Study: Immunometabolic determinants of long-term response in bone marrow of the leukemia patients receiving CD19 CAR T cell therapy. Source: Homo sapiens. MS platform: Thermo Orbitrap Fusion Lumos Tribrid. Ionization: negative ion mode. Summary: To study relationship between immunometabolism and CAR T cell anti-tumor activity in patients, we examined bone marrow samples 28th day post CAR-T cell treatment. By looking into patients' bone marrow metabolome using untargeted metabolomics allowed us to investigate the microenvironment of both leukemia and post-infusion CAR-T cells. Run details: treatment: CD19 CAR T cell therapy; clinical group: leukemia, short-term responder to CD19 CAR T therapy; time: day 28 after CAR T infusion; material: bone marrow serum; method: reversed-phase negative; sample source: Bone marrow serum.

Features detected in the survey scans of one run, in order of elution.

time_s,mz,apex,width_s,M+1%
397,274.986,2.9e5,4,-
397,289.897,2.8e5,3,-
397,349.088,2.6e5,3,-
397,291.894,2.5e5,3,-
397,351.906,2.3e5,3,-
397,359.043,2.3e5,3,-
397,291.030,2.2e5,3,-
397,256.995,2.2e5,4,-
397,433.146,2.2e5,3,-
397,197.808,2.2e5,11,-
397,228.981,2.1e5,3,-
397,281.998,2.1e5,3,-
397,332.976,2.0e5,4,-
397,301.923,2.0e5,3,-
397,259.119,2.1e5,4,-
398,364.047,6.3e5,3,17
399,403.067,1.2e6,3,22
399,446.994,9.9e5,3,17
399,279.990,8.0e5,4,-
399,176.072,3.1e5,3,-
399,269.961,2.5e5,4,-
399,296.980,2.0e5,4,-
400,379.127,3.4e5,3,-
400,365.940,3.3e5,3,21
400,162.983,2.6e5,75,-
400,241.071,2.3e5,3,-
400,471.245,2.1e5,2,-
401,774.822,9.2e5,2,81
401,186.114,4.8e5,3,-
401,158.082,2.1e5,3,-
402,245.013,7.3e5,3,-
402,359.125,7.0e5,2,-
403,485.224,2.0e5,3,-
403,172.098,2.0e5,3,-
403,201.113,6.9e5,2,-
403,280.993,5.3e5,2,-
403,282.991,4.6e5,2,-
403,151.040,3.1e5,3,-
403,1180.637,2.5e5,2,67
404,1127.429,5.7e5,2,58
404,209.045,3.4e5,3,-
404,574.202,2.3e5,2,-
405,653.267,1.2e6,2,65
405,131.071,9.3e5,4,7
405,898.358,2.0e5,2,-
405,240.981,1.4e6,3,10
405,161.024,3.5e5,3,-
406,217.108,2.6e5,3,-
406,208.061,2.1e5,3,-
406,784.317,3.3e5,2,-
406,264.088,2.0e5,2,-
407,401.182,2.3e5,3,-
407,239.903,5.3e5,58,-
407,188.998,3.0e5,58,-
407,456.201,2.5e5,3,21
407,334.911,1.9e5,41,-
408,969.360,2.7e5,2,-
409,1013.386,3.0e5,2,-
409,392.183,3.6e5,3,-
409,172.098,3.0e5,3,-
409,613.238,2.2e5,3,52
411,495.224,8.9e5,3,25
411,195.064,2.5e5,3,-
411,134.895,1.9e5,44,-
412,626.247,3.6e5,2,-
413,759.369,1.2e6,2,39
413,728.769,2.4e5,3,67
413,251.014,2.2e5,4,-
414,254.013,2.1e5,3,-
415,379.161,6.7e5,3,15
415,459.151,2.9e5,2,-
416,165.056,1.1e6,3,10
416,439.161,1.0e6,2,22
416,445.154,4.9e5,3,26
416,313.120,3.4e5,3,-
416,381.076,3.0e5,3,-
417,212.002,1.3e6,3,8
417,275.023,6.1e5,2,-
417,233.931,2.0e5,177,-
418,369.083,6.1e5,2,-
418,523.218,2.5e5,2,-
418,185.082,2.1e5,15,-
420,206.082,4.6e5,3,-
420,207.086,3.3e5,3,-
420,425.048,2.5e5,3,-
420,339.096,2.3e5,2,-
421,955.490,7.5e5,2,56
421,217.108,5.4e5,4,-
421,385.102,5.2e5,3,-
421,136.040,4.8e5,3,-
421,321.086,4.2e5,3,-
421,136.077,4.2e5,3,-
421,275.023,2.8e5,3,-
421,243.033,2.2e5,3,-
422,363.166,2.1e5,3,-
422,153.019,1.4e6,8,8
422,400.010,8.9e5,2,19
422,363.020,8.9e5,3,-
422,323.075,8.6e5,3,15
422,672.245,8.4e5,3,73
422,345.057,7.6e5,3,-
422,533.164,6.8e5,2,-
422,355.012,5.6e5,2,-
422,1323.512,4.4e5,2,66
422,339.040,4.4e5,3,-
422,313.046,3.1e5,3,-
422,687.710,2.1e5,2,70
423,439.161,2.3e5,4,-
424,209.045,3.2e5,3,-
424,236.093,5.9e5,3,-
425,245.093,3.1e5,2,-
425,272.054,2.4e5,3,-
425,703.229,3.7e5,3,-
426,718.727,1.2e6,2,112
426,519.151,1.1e6,2,27
426,145.931,7.5e5,176,-
426,726.738,7.3e5,2,114
426,151.071,6.7e5,485,-
426,127.076,6.5e5,4,-
426,130.993,6.2e5,47,-
426,739.728,6.0e5,2,-
426,261.134,5.8e5,2,-
426,1416.530,5.7e5,2,61
426,738.727,5.5e5,2,74
426,729.743,5.1e5,2,-
426,224.062,5.1e5,24,-
426,387.202,4.8e5,2,-
426,146.939,4.4e5,43,-
426,158.979,4.3e5,45,-
426,746.734,4.2e5,2,78
426,190.928,4.2e5,192,-
426,194.989,4.0e5,49,-
426,223.020,3.7e5,26,-
426,121.044,3.6e5,212,-
426,737.735,3.5e5,2,-
426,722.733,3.3e5,2,-
426,749.720,3.2e5,2,-
426,174.193,3.1e5,2,-
426,178.295,2.6e5,4,-
426,100.934,2.6e5,42,-
426,144.923,2.5e5,42,-
426,230.956,2.2e5,42,-
426,254.990,2.2e5,15,-
426,229.108,2.1e5,4,-
426,745.758,2.1e5,2,-
426,752.747,2.1e5,2,-
426,224.999,2.1e5,28,-
426,209.927,2.0e5,43,-
426,347.017,2.0e5,3,-
426,249.019,1.9e5,8,-
426,722.231,1.9e5,2,-
427,178.298,5.2e5,4,-
427,115.921,3.7e5,42,-
427,375.120,2.2e5,3,-
427,197.082,5.1e5,3,-
427,381.076,4.6e5,4,-
428,359.125,8.9e5,3,-
428,385.102,3.8e5,2,-
428,231.124,2.9e5,4,-
428,425.146,2.7e5,2,-
428,136.040,2.1e5,2,-
429,1288.606,2.1e5,2,-
430,485.167,1.2e6,3,25
431,339.096,6.2e5,2,-
431,321.086,3.4e5,5,-
431,299.104,2.5e5,2,-
431,462.037,2.2e5,3,-
432,245.049,2.9e5,4,-
432,199.098,2.2e5,8,-
432,604.233,2.0e5,3,-
433,315.099,3.0e5,3,-
433,525.234,2.1e5,2,-
433,1236.482,8.9e5,2,61
433,628.729,7.0e5,2,71
433,180.973,5.2e5,143,-
433,343.140,2.8e5,3,-
433,640.335,2.3e5,2,-
434,146.961,2.1e5,142,-
435,167.035,6.3e5,3,-
435,509.239,4.1e5,2,-
436,385.187,1.2e6,2,17
436,360.239,2.6e5,2,-
437,245.139,2.7e5,3,-
437,589.303,1.9e5,3,-
437,144.046,7.7e5,3,-
437,381.076,2.1e5,3,-
438,209.080,7.7e5,3,-
438,125.097,3.0e5,3,-
438,151.040,1.1e6,3,10
438,189.113,3.9e5,3,-
439,339.096,4.5e5,3,-
439,230.119,3.4e5,3,-
439,321.086,2.9e5,3,-
439,299.104,2.4e5,3,-
439,345.156,3.0e5,3,-
440,349.202,4.5e5,3,23
440,401.182,2.4e5,3,-
442,107.050,1.1e6,4,8
442,397.003,9.5e5,3,16
442,439.161,5.7e5,3,25
